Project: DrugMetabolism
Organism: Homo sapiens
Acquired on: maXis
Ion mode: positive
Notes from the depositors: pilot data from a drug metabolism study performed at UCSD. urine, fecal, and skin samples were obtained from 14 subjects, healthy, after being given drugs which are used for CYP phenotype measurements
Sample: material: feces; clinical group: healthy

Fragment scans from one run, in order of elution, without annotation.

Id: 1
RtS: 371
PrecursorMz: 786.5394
786.542 / 100
783.863 / 15
784.216 / 15
337.094 / 9
365.128 / 9
784.066 / 9
783.549 / 8
366.141 / 7
784.554 / 6
206.136 / 5
357.700 / 5
157.121 / 5
421.348 / 5
782.580 / 5
185.117 / 5
731.814 / 5
315.287 / 5
233.169 / 4
505.326 / 4
783.948 / 4
117.088 / 4
137.093 / 4
191.061 / 4
422.293 / 4
561.326 / 4
784.473 / 4
193.149 / 3
231.188 / 3

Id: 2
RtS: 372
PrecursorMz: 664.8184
175.131 / 100
117.087 / 64
137.104 / 55
108.082 / 44
233.174 / 43
115.072 / 35
87.039 / 32
101.091 / 28
291.212 / 21
157.120 / 19
99.077 / 18
166.128 / 17
378.293 / 15
195.147 / 15
393.244 / 12
370.236 / 12
551.334 / 12
607.404 / 12
337.101 / 11
193.143 / 11
408.985 / 11
349.254 / 10
158.128 / 10
215.163 / 10
661.475 / 10
135.099 / 9
118.053 / 9
196.140 / 9

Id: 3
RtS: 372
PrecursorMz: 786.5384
786.540 / 100
783.531 / 21
784.207 / 16
783.874 / 12
783.593 / 11
365.136 / 9
763.152 / 7
644.807 / 7
784.545 / 6
302.212 / 6
784.979 / 6
531.137 / 6
784.590 / 6
727.145 / 5
175.137 / 5
207.012 / 5
262.169 / 5
221.043 / 5
338.097 / 5
389.066 / 5
366.140 / 5
784.623 / 5
313.752 / 5
470.329 / 5
623.379 / 5
720.893 / 5
784.888 / 5
108.092 / 4

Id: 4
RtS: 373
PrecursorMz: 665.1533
117.087 / 100
175.131 / 66
108.083 / 52
291.217 / 30
101.092 / 27
233.172 / 26
137.105 / 25
166.126 / 24
663.473 / 23
115.072 / 22
87.041 / 21
157.120 / 17
483.359 / 13
176.135 / 13
349.248 / 11
118.092 / 10
425.312 / 9
309.230 / 9
607.399 / 8
133.083 / 8
81.064 / 8
367.269 / 8
627.536 / 7
196.143 / 7
386.764 / 7
622.446 / 7
452.735 / 7
526.369 / 7

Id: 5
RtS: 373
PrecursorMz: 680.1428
365.134 / 100
337.104 / 79
366.138 / 22
423.361 / 13
175.133 / 10
409.774 / 9
621.425 / 9
233.172 / 8
345.230 / 8
313.255 / 7
438.277 / 7
338.098 / 7
496.341 / 7
247.831 / 6
186.116 / 6
409.269 / 6
353.360 / 6
564.368 / 6
447.300 / 6
248.174 / 6
283.270 / 6
285.272 / 6
286.857 / 6
640.942 / 6
267.177 / 6
376.281 / 6
89.057 / 5
365.096 / 5

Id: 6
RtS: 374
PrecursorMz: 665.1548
117.087 / 100
175.128 / 77
233.174 / 45
166.124 / 42
204.151 / 30
663.447 / 20
224.174 / 19
551.324 / 19
663.500 / 19
115.070 / 18
407.298 / 17
108.083 / 16
262.190 / 16
195.151 / 15
607.390 / 15
99.076 / 13
234.176 / 12
137.106 / 11
87.037 / 11
309.225 / 11
291.214 / 10
97.063 / 9
414.299 / 9
643.594 / 8
157.121 / 8
137.074 / 8
337.102 / 8
483.353 / 8

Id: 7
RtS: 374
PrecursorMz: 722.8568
175.130 / 100
117.088 / 99
137.103 / 46
233.175 / 41
108.081 / 34
349.257 / 29
166.126 / 25
87.038 / 24
291.214 / 18
115.073 / 16
523.381 / 14
663.415 / 14
408.299 / 13
224.166 / 12
118.092 / 11
407.300 / 11
157.122 / 10
159.134 / 10
204.150 / 9
88.042 / 9
378.297 / 9
465.339 / 9
552.326 / 9
425.317 / 8
474.349 / 8
607.391 / 8
231.159 / 8
99.072 / 7

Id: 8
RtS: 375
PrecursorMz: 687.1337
687.138 / 100
685.444 / 15
414.301 / 8
117.088 / 8
450.170 / 8
166.121 / 7
286.861 / 7
339.104 / 7
264.126 / 7
397.346 / 7
125.060 / 6
309.860 / 6
389.257 / 6
657.487 / 6
331.229 / 6
416.747 / 6
155.076 / 6
176.133 / 6
233.180 / 6
247.838 / 6
474.298 / 6
527.973 / 6
525.345 / 6
204.152 / 5
175.131 / 5
214.114 / 5
234.175 / 5
292.157 / 5

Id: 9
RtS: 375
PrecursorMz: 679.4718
365.137 / 100
337.106 / 62
366.138 / 27
525.347 / 21
409.260 / 17
438.288 / 17
244.165 / 14
215.144 / 13
584.402 / 13
496.337 / 12
117.086 / 11
306.206 / 10
467.803 / 10
677.544 / 10
235.159 / 9
505.337 / 9
496.842 / 9
447.299 / 9
337.062 / 9
409.771 / 9
525.844 / 9
357.276 / 8
592.632 / 8
124.092 / 8
677.787 / 8
351.222 / 8
487.353 / 8
344.899 / 7

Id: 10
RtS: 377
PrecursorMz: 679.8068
365.136 / 100
337.104 / 41
366.132 / 17
338.111 / 12
157.097 / 11
409.277 / 10
247.825 / 9
574.880 / 9
583.406 / 8
410.269 / 8
438.792 / 7
496.832 / 7
195.145 / 6
292.218 / 6
197.083 / 6
337.067 / 6
525.341 / 6
233.168 / 6
447.292 / 6
263.265 / 6
339.112 / 6
400.366 / 6
409.771 / 6
244.165 / 5
247.242 / 5
677.440 / 5
487.828 / 5
554.885 / 5

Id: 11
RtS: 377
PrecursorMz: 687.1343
685.439 / 100
687.137 / 71
337.103 / 18
685.497 / 16
117.085 / 14
682.199 / 13
414.319 / 12
186.116 / 11
175.128 / 10
159.136 / 9
233.156 / 9
414.298 / 8
597.328 / 8
146.089 / 7
684.604 / 7
190.905 / 7
299.163 / 7
411.358 / 7
495.433 / 7
564.322 / 7
81.028 / 7
350.975 / 7
473.781 / 7
380.246 / 6
403.054 / 6
649.929 / 6
525.848 / 6
563.360 / 6

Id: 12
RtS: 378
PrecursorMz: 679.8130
365.134 / 100
337.104 / 48
366.139 / 20
438.287 / 12
496.336 / 11
409.273 / 10
175.132 / 10
663.468 / 10
467.305 / 8
233.172 / 8
367.134 / 8
408.267 / 8
117.087 / 7
496.828 / 7
267.174 / 6
305.873 / 6
380.240 / 6
621.417 / 6
108.080 / 6
447.281 / 6
344.901 / 6
100.079 / 5
306.203 / 5
307.207 / 5
535.394 / 5
551.340 / 5
338.109 / 5
563.372 / 5

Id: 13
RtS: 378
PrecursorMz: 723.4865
663.453 / 100
664.455 / 53
551.336 / 35
685.432 / 29
607.383 / 26
175.131 / 26
495.263 / 25
686.441 / 21
166.124 / 17
383.139 / 14
117.087 / 13
233.172 / 12
291.216 / 11
496.266 / 11
99.075 / 11
552.348 / 10
137.105 / 10
115.070 / 9
157.118 / 8
553.336 / 8
608.388 / 8
439.200 / 7
721.484 / 6
195.147 / 6
599.446 / 5
609.413 / 5
210.779 / 5
233.133 / 5

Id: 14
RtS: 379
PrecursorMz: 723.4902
663.454 / 100
664.456 / 61
607.386 / 54
685.436 / 51
551.326 / 42
665.462 / 29
608.394 / 27
495.266 / 26
686.440 / 16
496.269 / 13
175.132 / 13
108.084 / 13
117.087 / 12
439.206 / 11
552.332 / 11
137.103 / 9
383.137 / 8
115.074 / 8
233.175 / 7
87.039 / 7
327.076 / 7
608.461 / 6
166.129 / 6
224.172 / 6
657.476 / 5
553.327 / 5
607.456 / 5
609.403 / 5

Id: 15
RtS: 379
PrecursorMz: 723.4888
663.453 / 100
664.454 / 42
607.390 / 38
685.436 / 32
551.328 / 31
495.267 / 24
608.394 / 16
686.441 / 10
665.458 / 10
552.333 / 9
439.204 / 9
496.266 / 6
233.167 / 5
117.086 / 5
115.070 / 4
175.127 / 4
108.083 / 4
383.139 / 4
327.075 / 4
87.039 / 3
137.103 / 3
666.459 / 3
166.123 / 3
687.434 / 3
101.092 / 2
440.196 / 2
657.483 / 2
291.207 / 2

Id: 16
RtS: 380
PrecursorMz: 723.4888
663.454 / 100
664.461 / 43
607.392 / 40
685.438 / 34
551.328 / 29
495.264 / 22
608.396 / 19
439.208 / 11
665.460 / 11
686.444 / 10
552.335 / 8
383.145 / 7
496.268 / 6
99.075 / 4
117.089 / 4
609.401 / 4
108.082 / 4
166.127 / 4
175.128 / 3
440.205 / 3
157.119 / 3
687.439 / 3
137.103 / 3
553.339 / 3
233.179 / 3
663.369 / 3
115.072 / 2
291.219 / 2

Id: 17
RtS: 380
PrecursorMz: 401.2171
352.678 / 100
353.181 / 64
378.003 / 31
399.303 / 23
163.071 / 16
387.000 / 14
389.710 / 12
360.185 / 11
354.680 / 11
353.775 / 10
353.674 / 9
299.141 / 8
336.996 / 8
358.976 / 8
347.993 / 7
354.172 / 7
359.991 / 7
381.714 / 7
123.034 / 7
153.084 / 7
202.000 / 7
229.106 / 7
248.905 / 6
293.929 / 6
355.720 / 6
367.996 / 6
319.971 / 6
354.147 / 6

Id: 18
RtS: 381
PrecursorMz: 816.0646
816.069 / 100
813.587 / 11
663.467 / 10
814.075 / 10
152.078 / 9
115.072 / 9
380.257 / 9
273.188 / 8
355.098 / 6
516.363 / 6
495.254 / 6
325.893 / 6
505.351 / 6
518.247 / 6
793.113 / 6
215.145 / 5
360.242 / 5
409.259 / 5
729.454 / 5
813.090 / 5
101.100 / 5
584.410 / 5
811.929 / 5
338.109 / 5
418.288 / 5
438.275 / 5
582.745 / 5
642.433 / 5

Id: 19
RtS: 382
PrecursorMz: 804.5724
117.087 / 100
186.123 / 67
273.187 / 66
233.174 / 59
302.208 / 57
175.130 / 52
215.141 / 49
99.075 / 47
244.162 / 41
505.339 / 33
157.120 / 33
447.296 / 31
389.274 / 27
506.348 / 24
302.703 / 23
115.073 / 21
331.220 / 21
621.417 / 19
291.211 / 19
745.168 / 19
801.044 / 19
802.886 / 19
157.100 / 19
663.460 / 18
448.295 / 18
800.542 / 17
563.387 / 17
360.253 / 15

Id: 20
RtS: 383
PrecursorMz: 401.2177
352.680 / 100
353.674 / 41
378.002 / 41
399.311 / 39
357.989 / 30
353.172 / 27
368.994 / 19
367.999 / 16
379.003 / 15
369.247 / 12
354.174 / 12
354.684 / 10
348.997 / 9
381.207 / 9
338.667 / 9
390.709 / 8
192.008 / 8
235.054 / 8
243.878 / 8
384.330 / 8
262.052 / 8
300.167 / 8
161.043 / 7
344.977 / 7
360.062 / 7
360.170 / 7
321.986 / 7
360.201 / 7

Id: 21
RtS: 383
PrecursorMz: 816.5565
816.558 / 100
355.066 / 28
429.088 / 21
467.310 / 18
525.346 / 18
299.059 / 18
813.082 / 16
663.454 / 16
377.249 / 15
814.557 / 14
369.123 / 13
135.094 / 13
344.904 / 13
152.075 / 13
309.231 / 13
363.913 / 12
300.074 / 12
157.099 / 11
357.066 / 11
492.815 / 11
551.336 / 11
608.797 / 11
82.944 / 11
697.009 / 11
737.540 / 11
764.851 / 11
267.175 / 10
654.635 / 10

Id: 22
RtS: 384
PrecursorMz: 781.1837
781.189 / 100
373.097 / 25
117.088 / 22
204.151 / 20
175.129 / 18
355.069 / 16
356.072 / 16
124.085 / 15
663.471 / 14
226.040 / 14
337.096 / 13
607.422 / 11
429.099 / 11
371.102 / 10
779.250 / 10
301.072 / 10
300.067 / 9
438.787 / 9
447.126 / 9
357.064 / 9
115.072 / 9
254.813 / 9
333.220 / 9
390.233 / 9
255.037 / 8
360.021 / 8
299.062 / 8
137.104 / 7

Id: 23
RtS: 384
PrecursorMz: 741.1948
299.059 / 100
429.087 / 59
503.106 / 54
359.030 / 36
281.049 / 35
355.069 / 34
239.092 / 30
504.108 / 30
505.106 / 28
300.064 / 25
430.092 / 21
117.087 / 20
301.060 / 20
225.040 / 20
415.037 / 19
149.040 / 18
356.068 / 14
221.084 / 12
137.104 / 11
344.976 / 10
295.104 / 10
431.087 / 9
291.214 / 9
341.018 / 8
175.129 / 7
433.292 / 7
360.028 / 7
240.090 / 6

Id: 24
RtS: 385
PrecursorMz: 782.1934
782.189 / 100
373.096 / 56
357.068 / 44
371.103 / 32
355.065 / 22
663.453 / 21
225.041 / 18
301.060 / 16
447.133 / 16
431.075 / 16
115.067 / 15
389.126 / 15
361.032 / 13
359.032 / 13
125.085 / 12
233.163 / 11
778.035 / 11
137.106 / 10
494.799 / 10
698.134 / 10
780.176 / 10
496.334 / 10
504.119 / 10
621.400 / 10
99.071 / 9
102.095 / 9
116.075 / 9
283.025 / 9

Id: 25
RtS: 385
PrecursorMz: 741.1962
299.063 / 100
503.106 / 92
429.086 / 49
505.104 / 44
504.105 / 42
430.086 / 41
355.069 / 39
359.027 / 32
300.062 / 31
281.047 / 31
149.042 / 28
415.036 / 22
496.331 / 19
416.044 / 17
117.088 / 16
360.029 / 16
108.082 / 15
341.014 / 15
233.174 / 15
506.104 / 15
115.071 / 14
247.831 / 14
369.116 / 13
349.251 / 13
301.057 / 12
282.059 / 12
431.081 / 12
409.271 / 12

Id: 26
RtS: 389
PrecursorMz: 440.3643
440.360 / 100
367.333 / 81
255.207 / 59
425.343 / 34
389.707 / 21
407.324 / 20
288.202 / 16
329.247 / 13
368.335 / 12
151.143 / 11
175.142 / 10
286.127 / 10
408.342 / 10
123.128 / 10
422.413 / 9
163.144 / 9
169.088 / 9
171.119 / 8
256.222 / 8
382.312 / 8
392.842 / 8
174.978 / 8
271.248 / 8
211.093 / 8
352.684 / 8
390.211 / 7
409.209 / 7
201.165 / 7

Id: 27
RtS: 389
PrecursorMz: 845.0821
845.085 / 100
843.546 / 14
215.143 / 14
842.594 / 13
802.896 / 11
307.270 / 10
517.513 / 10
504.831 / 10
337.103 / 9
418.296 / 8
687.158 / 8
842.115 / 8
179.068 / 8
733.032 / 8
365.136 / 7
775.188 / 7
843.168 / 7
475.144 / 7
806.714 / 7
117.085 / 6
456.348 / 6
635.810 / 6
725.479 / 6
840.782 / 6
387.176 / 5
399.212 / 5
425.323 / 5
673.470 / 5

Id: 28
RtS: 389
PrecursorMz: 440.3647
440.366 / 100
255.210 / 62
367.335 / 28
329.246 / 16
284.251 / 14
425.339 / 10
256.211 / 10
410.741 / 10
272.251 / 8
395.102 / 7
232.136 / 7
243.216 / 7
390.217 / 7
213.149 / 7
187.168 / 7
201.158 / 7
287.191 / 7
137.089 / 6
288.208 / 6
393.348 / 6
408.342 / 6
165.021 / 6
370.026 / 6
293.934 / 6
352.677 / 6
438.052 / 6
177.159 / 5
124.086 / 5

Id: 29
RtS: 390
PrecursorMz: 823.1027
175.131 / 100
233.171 / 65
117.087 / 63
108.081 / 53
262.194 / 48
204.152 / 44
291.214 / 37
157.119 / 28
99.077 / 23
137.106 / 21
166.128 / 20
320.237 / 20
349.258 / 19
291.724 / 19
234.176 / 18
101.092 / 15
87.039 / 15
292.225 / 15
115.070 / 13
821.239 / 13
224.167 / 13
231.157 / 12
466.348 / 11
253.187 / 10
494.863 / 10
389.252 / 10
581.420 / 10
378.279 / 10

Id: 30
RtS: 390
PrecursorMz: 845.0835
845.085 / 100
843.568 / 15
365.132 / 8
693.107 / 8
215.147 / 8
793.533 / 7
842.129 / 7
117.076 / 7
157.118 / 7
87.038 / 6
558.788 / 6
705.805 / 6
827.033 / 6
329.065 / 6
798.184 / 6
319.180 / 6
508.704 / 5
321.212 / 5
677.420 / 5
686.022 / 5
688.346 / 5
396.379 / 5
579.423 / 5
773.442 / 5
338.112 / 4
345.032 / 4
684.336 / 4
808.012 / 4

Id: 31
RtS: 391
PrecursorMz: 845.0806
845.089 / 100
842.595 / 13
843.099 / 12
842.115 / 10
337.103 / 9
843.559 / 9
177.110 / 8
99.074 / 7
426.906 / 7
736.337 / 7
192.030 / 6
273.198 / 6
521.007 / 6
176.133 / 6
378.191 / 6
466.375 / 6
507.327 / 6
165.081 / 5
485.337 / 5
835.581 / 5
841.657 / 5
763.843 / 5
797.252 / 5
801.695 / 5
148.115 / 5
282.216 / 5
349.253 / 5
627.635 / 5

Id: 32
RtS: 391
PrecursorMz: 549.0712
117.084 / 100
108.082 / 93
305.136 / 86
547.433 / 74
87.039 / 69
298.350 / 66
175.132 / 60
384.996 / 57
99.076 / 53
233.190 / 50
310.037 / 48
459.324 / 48
546.545 / 48
115.072 / 47
277.269 / 45
379.178 / 45
318.120 / 43
337.087 / 43
447.984 / 43
168.995 / 40
190.898 / 40
243.077 / 40
525.420 / 40
171.062 / 36
536.413 / 36
281.289 / 34
323.006 / 34
476.158 / 33

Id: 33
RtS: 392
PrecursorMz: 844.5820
844.583 / 100
841.629 / 8
365.138 / 5
337.102 / 5
266.132 / 4
823.969 / 4
762.960 / 4
797.057 / 3
206.138 / 3
389.254 / 3
302.706 / 3
685.404 / 3
289.190 / 3
726.711 / 3
133.078 / 3
337.141 / 3
737.507 / 3
781.063 / 3
842.604 / 3
233.220 / 3
244.164 / 3
371.166 / 3
497.368 / 3
837.920 / 3
291.221 / 3
90.047 / 3
181.041 / 3
777.990 / 3

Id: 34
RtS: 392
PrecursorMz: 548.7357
175.129 / 100
87.038 / 62
137.102 / 62
233.175 / 56
117.084 / 48
305.134 / 48
337.107 / 43
157.120 / 35
296.265 / 34
163.068 / 33
545.325 / 33
306.923 / 29
534.484 / 29
115.068 / 27
256.034 / 27
133.081 / 25
113.129 / 24
142.090 / 24
169.048 / 24
291.213 / 24
433.745 / 24
426.798 / 22
533.528 / 22
206.938 / 21
234.166 / 21
299.341 / 21
392.234 / 21
401.785 / 21

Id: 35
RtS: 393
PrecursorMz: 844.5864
844.582 / 100
233.174 / 9
311.220 / 9
115.960 / 8
459.352 / 8
656.090 / 8
185.020 / 7
487.344 / 7
514.296 / 7
775.834 / 7
841.582 / 7
834.908 / 7
155.052 / 6
753.351 / 6
697.400 / 6
265.145 / 6
543.387 / 6
840.753 / 6
448.795 / 6
786.841 / 6
833.592 / 6
389.052 / 5
795.486 / 5
799.197 / 5
842.097 / 5
275.235 / 5
322.211 / 5
507.344 / 5

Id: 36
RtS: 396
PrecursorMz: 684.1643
117.087 / 100
175.130 / 79
233.175 / 59
166.125 / 33
137.102 / 31
349.259 / 28
366.139 / 28
115.073 / 26
99.076 / 21
337.114 / 19
101.091 / 18
407.305 / 16
217.051 / 16
313.246 / 16
87.038 / 15
231.154 / 14
204.155 / 13
117.115 / 13
165.127 / 12
372.099 / 12
369.181 / 12
414.948 / 11
320.740 / 11
338.105 / 10
425.302 / 10
307.268 / 10
460.271 / 10
108.083 / 9

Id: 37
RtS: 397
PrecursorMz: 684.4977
175.130 / 100
117.088 / 91
233.172 / 34
157.123 / 29
115.068 / 26
291.214 / 26
337.114 / 24
99.077 / 23
195.141 / 20
204.154 / 19
682.626 / 17
166.127 / 16
320.737 / 16
133.081 / 15
367.143 / 15
108.086 / 14
309.225 / 13
231.158 / 13
262.193 / 12
365.137 / 11
349.249 / 11
367.271 / 11
145.820 / 10
525.347 / 10
610.400 / 10
137.098 / 10
307.263 / 10
425.308 / 10

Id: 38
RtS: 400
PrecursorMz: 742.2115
117.088 / 100
233.171 / 52
175.129 / 50
166.125 / 26
101.093 / 22
115.070 / 21
433.306 / 21
157.121 / 19
137.102 / 18
215.167 / 17
99.077 / 17
483.344 / 14
350.266 / 13
337.099 / 13
87.037 / 12
434.304 / 12
716.512 / 12
234.194 / 12
121.098 / 11
367.269 / 11
541.400 / 11
83.076 / 11
307.222 / 10
425.226 / 10
204.152 / 10
228.998 / 10
291.710 / 10
367.298 / 10

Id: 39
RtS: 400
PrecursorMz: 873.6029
873.600 / 100
871.114 / 23
401.169 / 13
741.557 / 11
190.902 / 10
500.984 / 10
268.962 / 9
239.095 / 8
388.241 / 8
117.085 / 8
365.126 / 8
176.137 / 8
563.791 / 8
573.852 / 8
771.824 / 7
804.301 / 7
866.775 / 7
184.987 / 7
288.036 / 7
517.710 / 7
859.691 / 7
149.093 / 7
399.333 / 7
788.903 / 7
825.178 / 7
81.066 / 6
175.133 / 6
434.960 / 6

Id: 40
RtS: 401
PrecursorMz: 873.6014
873.609 / 100
815.121 / 11
124.090 / 9
138.094 / 9
869.674 / 8
281.300 / 8
679.457 / 8
117.088 / 8
233.170 / 8
177.114 / 7
186.120 / 7
520.628 / 7
568.294 / 7
843.013 / 7
221.092 / 6
856.203 / 6
267.983 / 6
274.186 / 6
731.306 / 6
853.082 / 6
797.870 / 6
852.017 / 6
81.025 / 6
99.076 / 6
178.066 / 6
235.160 / 6
481.242 / 6
560.448 / 6

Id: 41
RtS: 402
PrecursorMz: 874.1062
874.106 / 100
872.139 / 13
157.112 / 11
872.599 / 9
871.094 / 8
862.613 / 8
837.749 / 8
822.924 / 7
871.134 / 7
81.063 / 7
703.519 / 7
844.671 / 7
535.248 / 6
804.882 / 6
523.151 / 6
823.123 / 6
487.995 / 6
555.186 / 6
751.614 / 6
829.987 / 6
851.987 / 6
313.976 / 5
445.262 / 5
865.732 / 5
701.549 / 5
450.321 / 5
488.146 / 5
628.984 / 5

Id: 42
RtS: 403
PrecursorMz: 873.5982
873.597 / 100
871.654 / 19
337.111 / 14
433.221 / 9
447.811 / 8
821.074 / 8
867.931 / 8
834.541 / 7
621.400 / 7
738.493 / 7
614.743 / 7
781.520 / 7
569.260 / 6
725.935 / 6
830.692 / 6
331.208 / 6
520.392 / 6
577.107 / 6
476.852 / 6
595.225 / 6
505.326 / 5
613.043 / 5
277.893 / 5
389.261 / 5
630.434 / 5
679.460 / 5
717.003 / 5
867.816 / 5

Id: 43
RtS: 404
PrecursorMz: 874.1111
874.104 / 100
872.124 / 22
447.283 / 10
871.618 / 10
478.152 / 10
621.454 / 10
309.225 / 9
499.408 / 9
743.495 / 8
366.137 / 8
371.171 / 8
474.854 / 8
132.097 / 8
796.039 / 8
557.003 / 7
820.492 / 7
331.237 / 7
728.815 / 7
679.485 / 7
829.535 / 7
99.076 / 6
806.370 / 6
810.630 / 6
101.089 / 6
229.004 / 6
261.140 / 6
422.345 / 6
440.230 / 6

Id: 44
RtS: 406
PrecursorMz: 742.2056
117.088 / 100
175.130 / 78
233.173 / 60
108.083 / 41
115.071 / 27
291.214 / 20
137.105 / 18
166.126 / 14
204.156 / 13
116.074 / 12
407.305 / 12
101.092 / 12
224.173 / 11
157.120 / 11
99.075 / 10
87.043 / 10
234.176 / 10
349.251 / 9
300.222 / 9
425.313 / 9
253.195 / 8
317.890 / 8
227.244 / 7
262.197 / 7
367.262 / 7
133.082 / 6
138.102 / 6
447.232 / 6

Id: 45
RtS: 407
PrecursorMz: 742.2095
117.087 / 100
175.130 / 86
233.173 / 54
108.081 / 42
87.041 / 41
137.103 / 36
166.125 / 32
195.145 / 30
291.220 / 29
115.074 / 25
101.090 / 21
600.443 / 12
483.354 / 12
99.079 / 12
174.122 / 12
157.122 / 10
204.150 / 10
133.083 / 9
167.129 / 8
408.298 / 8
425.303 / 8
118.091 / 7
231.158 / 7
234.175 / 7
290.202 / 7
215.159 / 7
435.294 / 6
365.144 / 6

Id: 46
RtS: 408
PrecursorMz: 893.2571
355.069 / 100
371.099 / 58
429.086 / 38
445.125 / 29
299.062 / 24
357.068 / 24
356.070 / 21
359.029 / 21
372.097 / 20
297.082 / 20
281.048 / 19
373.095 / 17
239.089 / 16
430.091 / 10
369.105 / 10
503.111 / 10
285.014 / 10
504.105 / 10
446.118 / 9
225.042 / 8
167.039 / 8
223.060 / 8
415.036 / 8
577.121 / 8
834.011 / 7
214.136 / 7
167.058 / 7
698.454 / 6

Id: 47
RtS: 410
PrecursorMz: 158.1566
115.961 / 100
133.970 / 90
134.984 / 34
116.035 / 23
151.984 / 23

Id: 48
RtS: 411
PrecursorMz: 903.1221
903.124 / 100
418.222 / 18
387.231 / 17
563.924 / 16
149.130 / 15
713.860 / 15
509.154 / 14
484.348 / 13
517.046 / 12
837.084 / 12
679.459 / 12
683.018 / 12
900.626 / 12
798.563 / 11
865.277 / 11
873.608 / 11
777.055 / 11
901.147 / 11
901.615 / 11
495.032 / 10
593.106 / 10
594.686 / 10
691.046 / 10
712.009 / 10
285.159 / 10
675.822 / 10
882.249 / 10
896.330 / 10

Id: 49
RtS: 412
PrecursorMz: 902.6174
902.617 / 100
900.657 / 33
900.135 / 27
564.399 / 22
157.102 / 22
251.181 / 17
487.390 / 17
660.455 / 17
870.140 / 17
331.187 / 16
447.812 / 16
802.577 / 16
898.523 / 16
885.635 / 15
461.321 / 15
111.015 / 14
679.448 / 14
861.949 / 14
371.107 / 13
425.141 / 13
732.591 / 13
796.396 / 13
166.116 / 12
503.317 / 12
736.993 / 12
658.393 / 11
799.362 / 11
867.303 / 11

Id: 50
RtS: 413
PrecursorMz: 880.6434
233.173 / 100
262.194 / 43
175.131 / 31
99.077 / 30
224.167 / 29
291.214 / 28
87.040 / 25
166.123 / 25
176.136 / 21
117.090 / 20
115.073 / 19
716.518 / 18
137.103 / 17
108.080 / 15
204.151 / 14
291.716 / 12
349.257 / 12
101.090 / 12
159.131 / 12
300.218 / 12
322.220 / 12
117.061 / 12
773.569 / 12
234.170 / 11
607.244 / 11
240.998 / 10
599.428 / 10
331.250 / 10

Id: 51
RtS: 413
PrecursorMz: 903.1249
903.126 / 100
900.142 / 17
447.286 / 12
302.200 / 10
679.474 / 8
850.072 / 7
226.998 / 6
901.152 / 6
496.829 / 6
795.525 / 6
900.650 / 6
712.211 / 6
764.875 / 6
267.004 / 6
823.042 / 6
881.056 / 6
899.668 / 6
175.130 / 5
386.993 / 5
866.869 / 5
345.997 / 5
179.066 / 5
197.037 / 5
264.123 / 5
592.923 / 5
686.616 / 5
712.173 / 5
899.197 / 5
